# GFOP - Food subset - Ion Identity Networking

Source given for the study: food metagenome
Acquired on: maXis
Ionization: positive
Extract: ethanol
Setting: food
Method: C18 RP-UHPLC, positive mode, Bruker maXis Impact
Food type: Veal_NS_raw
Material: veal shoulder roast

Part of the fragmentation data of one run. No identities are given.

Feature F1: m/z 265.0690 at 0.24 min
strong (>30%): 132.0762 104.1064
medium (5-30%): 146.1172 156.0417 90.0562 112.8953 136.0474 133.0774
weak (<5%): 140.0690 152.0197

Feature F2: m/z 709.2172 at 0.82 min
strong (>30%): 255.0790
medium (5-30%): 505.1412 709.2125 256.0815 580.1761 562.1629 233.0588 145.0611 634.1879 257.0777 152.0528 451.1354 506.1449 635.1924 691.2007 199.0722
weak (<5%): 308.0870 622.0275 418.1062

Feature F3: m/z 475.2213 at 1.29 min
strong (>30%): 144.0803
medium (5-30%): 161.1073 145.0837

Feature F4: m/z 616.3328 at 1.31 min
strong (>30%): 540.0045 616.3296 503.2507 558.0136 477.9905 413.9789
medium (5-30%): 415.9700 455.9838 393.9701 211.1447 183.1499 248.1215 287.9427

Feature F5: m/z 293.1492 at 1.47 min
strong (>30%): 144.0807
medium (5-30%): 145.0834 120.0791
weak (<5%): 146.0613 188.0695 117.0685

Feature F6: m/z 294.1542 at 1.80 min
strong (>30%): 144.0798
medium (5-30%): 145.0829 185.0555 129.1035 84.0827 155.0600 185.1045 70.0669
weak (<5%): 143.0482 157.0753

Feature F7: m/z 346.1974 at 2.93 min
strong (>30%): 187.1080 142.0846
medium (5-30%): 127.0872 169.0952 170.0823 188.1102 132.1053 152.0676 72.0848

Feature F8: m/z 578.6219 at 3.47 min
strong (>30%): 141.1026 169.0964 156.0766 298.1406 110.0712
medium (5-30%): 395.1929 126.0551 195.1124 396.1535 267.1106 495.2211 70.0664 490.5749 199.1078 167.1167 397.2071 494.2634 98.0610 488.2305 369.2179 266.1488 378.1377 255.1467 463.2266 492.2448 522.5918 513.2294 299.1440

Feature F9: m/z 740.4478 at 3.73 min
strong (>30%): 740.4511 683.4177 626.3771 626.8729 682.9169 569.8318 683.9174
medium (5-30%): 627.3798 576.8429 570.3265 169.0988 612.3788 211.1415 183.1465 684.4269 520.2950 256.1302 229.1525 141.1008 577.3464 555.8370 520.8041 668.9156 116.0717 186.1253 129.1007 521.3138 282.1826

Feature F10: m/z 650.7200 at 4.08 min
strong (>30%): 199.1801 472.2422 227.1006 574.9975 575.3325 133.0600 169.0970 86.0968 227.1750 141.1022 340.1850
medium (5-30%): 246.1437 199.1085 129.1016 256.1293 626.3762 200.1843 575.6652 455.2124 473.2439 626.8734 228.1039 569.8337 186.1232 485.2304 457.2379 70.0662 556.2750

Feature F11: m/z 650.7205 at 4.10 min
strong (>30%): 199.1812 86.0971 472.2387 227.1027 227.1748 199.1071 129.0985
medium (5-30%): 340.1866 574.9969 169.0973 575.3272 141.1018 246.1445 133.0604 575.6667 473.2414 520.2969 228.1023 186.1256 256.1310 455.2193 626.8744 200.1838 626.3690 70.0667 229.1167 337.1032 569.8317

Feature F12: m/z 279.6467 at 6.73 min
strong (>30%): 184.0729 124.9993 240.1014
medium (5-30%): 181.0243 216.9778 198.9686 86.0983 136.9277 180.9579 104.1074 162.9474 130.9995 112.9900 126.0049 147.0408 190.9651 166.0659 139.0288
